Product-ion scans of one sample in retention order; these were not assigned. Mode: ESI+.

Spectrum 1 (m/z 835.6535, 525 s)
strong (>30%): 423.323 435.323 441.333 453.329
medium (5-30%): 338.754 362.208 377.055 401.335 421.304 434.352 437.288 438.504 455.345 484.334

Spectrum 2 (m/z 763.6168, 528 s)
strong (>30%): 365.302 366.308
medium (5-30%): 213.064 213.108 268.850 338.118 365.365 367.318 417.792 423.319 425.338 447.080 563.268 703.540

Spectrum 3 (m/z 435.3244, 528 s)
strong (>30%): 93.071 139.057 168.049 182.154 207.123 214.254 244.126 251.130 256.224 270.317 277.139 299.170 319.193 435.329

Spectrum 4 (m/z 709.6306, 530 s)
strong (>30%): 367.317
medium (5-30%): 365.302 366.305 368.321
weak (<5%): 130.898 168.039 202.019 209.079 247.167 260.240 302.155 333.368 365.141 369.322

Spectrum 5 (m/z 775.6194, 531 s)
strong (>30%): 365.301 367.318 368.321
medium (5-30%): 254.831 258.818 265.147 361.980 366.297 367.373 369.318 433.304 603.131 619.443 695.019

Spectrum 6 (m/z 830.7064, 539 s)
strong (>30%): 415.356 416.358
medium (5-30%): 137.094 179.145 202.851 232.003 236.172 259.243 330.662 397.346 405.230 413.267 417.365 564.060

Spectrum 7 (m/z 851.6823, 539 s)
strong (>30%): 437.337 438.339 455.343
medium (5-30%): 123.041 194.089 211.043 229.231 312.906 431.255 456.355 501.096 548.597 705.133 798.151

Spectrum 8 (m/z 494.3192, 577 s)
strong (>30%): 89.061 186.953 214.259 233.024 279.142 296.988 308.111 349.266 365.173 366.169 422.242 431.408 477.294 492.551

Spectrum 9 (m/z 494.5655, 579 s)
strong (>30%): 494.565
medium (5-30%): 242.285 271.320 416.834
weak (<5%): 159.111 176.065 177.010 258.824 299.342 313.029 337.281 357.246 417.223 492.563

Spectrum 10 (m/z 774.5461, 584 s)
strong (>30%): 774.546
medium (5-30%): 157.049 197.070 199.206 204.991 256.819 279.210 315.146 469.379 494.558 526.010 548.601 613.731 704.061

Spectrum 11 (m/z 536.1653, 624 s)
strong (>30%): 167.056 282.279 299.061 344.973 415.033
medium (5-30%): 149.044 239.093 281.049 282.052 283.021 300.064 301.061 337.104 343.015

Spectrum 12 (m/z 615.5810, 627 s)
strong (>30%): 615.576
medium (5-30%): 80.949 206.894 214.005 239.148 244.848 283.145 296.984 304.805 399.442 411.195 491.804 552.245 567.352

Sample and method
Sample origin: Porites
Instrument: maXis
Study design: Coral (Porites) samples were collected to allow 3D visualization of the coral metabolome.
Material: coral tissue
Title: 3D Coral Metabolomics
